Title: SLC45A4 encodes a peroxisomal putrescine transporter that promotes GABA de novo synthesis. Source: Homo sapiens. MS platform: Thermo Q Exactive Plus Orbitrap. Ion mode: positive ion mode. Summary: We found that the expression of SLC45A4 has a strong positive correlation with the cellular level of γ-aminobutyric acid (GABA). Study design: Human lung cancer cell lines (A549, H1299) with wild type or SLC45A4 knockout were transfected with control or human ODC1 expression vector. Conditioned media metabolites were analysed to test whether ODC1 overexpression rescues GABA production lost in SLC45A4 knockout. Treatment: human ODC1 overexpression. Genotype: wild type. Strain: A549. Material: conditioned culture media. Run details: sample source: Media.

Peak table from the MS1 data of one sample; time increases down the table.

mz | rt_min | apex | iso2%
156.138 | 18.07 | 1.5e5 | -
469.329 | 18.07 | 6.1e4 | -
174.149 | 18.07 | 5.4e4 | -
447.347 | 18.10 | 2.1e5 | -
326.196 | 18.10 | 4.2e4 | -
219.174 | 18.12 | 5.2e4 | -
172.170 | 18.12 | 4.3e4 | -
208.935 | 18.13 | 4.9e4 | -
459.304 | 18.17 | 4.1e4 | -
130.123 | 18.18 | 4.4e4 | -
214.253 | 18.21 | 4.8e4 | -
269.979 | 18.21 | 4.3e4 | -
306.011 | 18.21 | 4.0e4 | -
200.201 | 18.22 | 6.2e4 | -
163.983 | 18.22 | 5.1e4 | -
200.237 | 18.22 | 3.9e4 | -
299.110 | 18.26 | 9.9e4 | -
368.425 | 18.26 | 7.1e4 | -
490.426 | 18.26 | 4.5e4 | -
384.207 | 18.29 | 2.0e5 | -
610.184 | 18.29 | 6.2e4 | -
390.046 | 18.29 | 4.1e4 | -
611.185 | 18.31 | 4.0e4 | -
202.180 | 18.38 | 1.7e5 | -
721.506 | 18.38 | 1.5e5 | -
663.453 | 18.38 | 1.3e5 | -
684.203 | 18.46 | 1.3e5 | 44
158.190 | 18.50 | 5.2e4 | -
205.147 | 18.51 | 3.9e4 | -
624.236 | 18.54 | 4.7e4 | -
182.190 | 18.55 | 1.1e5 | -
649.465 | 18.58 | 6.2e4 | -
357.096 | 18.62 | 5.0e4 | -
759.222 | 18.62 | 1.3e5 | -
628.374 | 18.62 | 7.8e4 | -
758.221 | 18.64 | 1.9e5 | -
236.018 | 18.67 | 4.3e4 | -
760.220 | 18.68 | 9.7e4 | -
699.255 | 18.73 | 9.5e4 | -
698.255 | 18.76 | 1.6e5 | -
216.099 | 18.76 | 4.3e4 | -
700.253 | 18.78 | 7.0e4 | -
191.164 | 18.79 | 4.2e4 | -
386.094 | 18.83 | 5.1e4 | -
243.063 | 18.87 | 8.3e4 | -
214.036 | 18.88 | 6.7e4 | -
151.123 | 18.89 | 3.8e4 | -
279.074 | 18.91 | 1.5e5 | -
402.117 | 18.91 | 1.4e5 | -
832.240 | 18.91 | 9.6e4 | 65
240.087 | 18.91 | 8.4e4 | -
294.206 | 18.93 | 1.4e5 | -
257.190 | 18.93 | 4.7e4 | -
278.211 | 18.93 | 5.3e4 | -
144.175 | 18.98 | 8.0e4 | -
276.196 | 19.00 | 4.4e4 | -
196.035 | 19.01 | 4.0e4 | -
326.196 | 19.02 | 5.0e4 | -
237.159 | 19.03 | 5.8e4 | -
183.077 | 19.03 | 5.3e4 | -
368.064 | 19.04 | 4.7e4 | -
103.087 | 19.04 | 1.0e5 | -
470.155 | 19.05 | 5.0e4 | -
772.273 | 19.06 | 7.9e4 | -
228.071 | 19.06 | 7.0e4 | -
774.272 | 19.09 | 4.2e4 | -
468.139 | 19.11 | 4.3e4 | -
284.185 | 19.14 | 4.6e4 | -
325.212 | 19.14 | 4.2e4 | -
250.180 | 19.14 | 4.0e4 | -
773.274 | 19.14 | 6.0e4 | -
244.264 | 19.14 | 5.2e4 | -
264.144 | 19.14 | 4.3e4 | -
195.113 | 19.15 | 9.8e4 | -
217.083 | 19.16 | 5.2e4 | -
256.263 | 19.17 | 1.1e5 | -
179.118 | 19.18 | 4.9e4 | -
172.058 | 19.18 | 4.1e4 | -
195.149 | 19.22 | 5.0e4 | -
284.295 | 19.24 | 6.7e4 | -
400.254 | 19.26 | 4.1e4 | -
241.095 | 19.35 | 7.3e4 | -
200.057 | 19.35 | 5.1e4 | -
210.041 | 19.36 | 9.5e4 | -
226.055 | 19.40 | 7.0e4 | -
115.095 | 19.40 | 6.6e4 | -
142.123 | 19.40 | 4.2e4 | -
219.174 | 19.40 | 4.1e4 | -
270.073 | 19.45 | 7.3e4 | -
316.126 | 19.45 | 3.9e4 | -
381.117 | 19.45 | 4.4e4 | -
158.056 | 19.46 | 7.2e4 | -
226.144 | 19.46 | 4.4e4 | -
160.062 | 19.48 | 1.4e5 | -
158.190 | 19.48 | 4.9e4 | -
396.128 | 19.48 | 5.4e4 | -
252.181 | 19.53 | 4.1e4 | -
232.066 | 19.54 | 4.8e4 | -
198.062 | 19.55 | 5.2e4 | -
302.090 | 19.56 | 4.9e4 | -
210.185 | 19.56 | 4.0e4 | -
253.191 | 19.57 | 3.9e4 | -
138.030 | 19.67 | 1.3e5 | -
386.074 | 19.67 | 5.0e4 | -
289.293 | 19.68 | 3.9e4 | -
186.185 | 19.71 | 5.7e4 | -
309.217 | 19.73 | 4.2e4 | -
550.629 | 19.73 | 9.1e4 | -
169.170 | 19.73 | 4.5e4 | -
161.046 | 19.73 | 4.0e4 | -
221.078 | 19.96 | 8.4e4 | -
178.134 | 19.98 | 1.9e5 | -
217.107 | 20.00 | 9.5e4 | -
113.035 | 20.06 | 4.5e4 | -
217.107 | 20.06 | 9.3e4 | -
129.077 | 20.12 | 1.4e5 | -
204.102 | 20.12 | 4.3e4 | -
116.144 | 20.15 | 2.1e5 | -
250.058 | 20.16 | 6.7e4 | -
344.207 | 20.16 | 4.6e4 | -
137.046 | 20.16 | 1.8e5 | -
149.084 | 20.16 | 4.4e4 | -
183.051 | 20.18 | 6.1e4 | -
474.291 | 20.21 | 3.9e4 | -
113.054 | 20.27 | 4.0e4 | -
143.118 | 20.35 | 9.5e4 | -
183.161 | 20.36 | 4.0e4 | -
89.116 | 20.52 | 1.3e5 | -
102.067 | 20.60 | 1.6e5 | -
89.054 | 20.73 | 5.8e4 | -
158.154 | 20.76 | 1.7e5 | -
368.254 | 21.17 | 4.0e4 | -
252.171 | 21.23 | 7.5e4 | -
173.129 | 21.24 | 4.0e4 | -
119.126 | 21.44 | 4.4e4 | -
216.979 | 21.46 | 4.0e4 | -
116.090 | 21.48 | 8.9e4 | -
457.304 | 21.51 | 3.9e4 | -
236.125 | 21.53 | 1.1e5 | -
255.120 | 21.53 | 1.1e5 | -
721.507 | 21.53 | 4.5e4 | -
155.087 | 21.55 | 4.7e4 | -
153.090 | 21.57 | 1.5e5 | -
180.109 | 21.57 | 9.0e4 | -
179.035 | 21.59 | 5.0e4 | -
117.114 | 21.60 | 1.9e5 | -
227.187 | 21.60 | 1.1e5 | -
254.136 | 21.60 | 1.1e5 | -
253.176 | 21.65 | 1.2e5 | -
554.906 | 21.93 | 7.9e4 | -
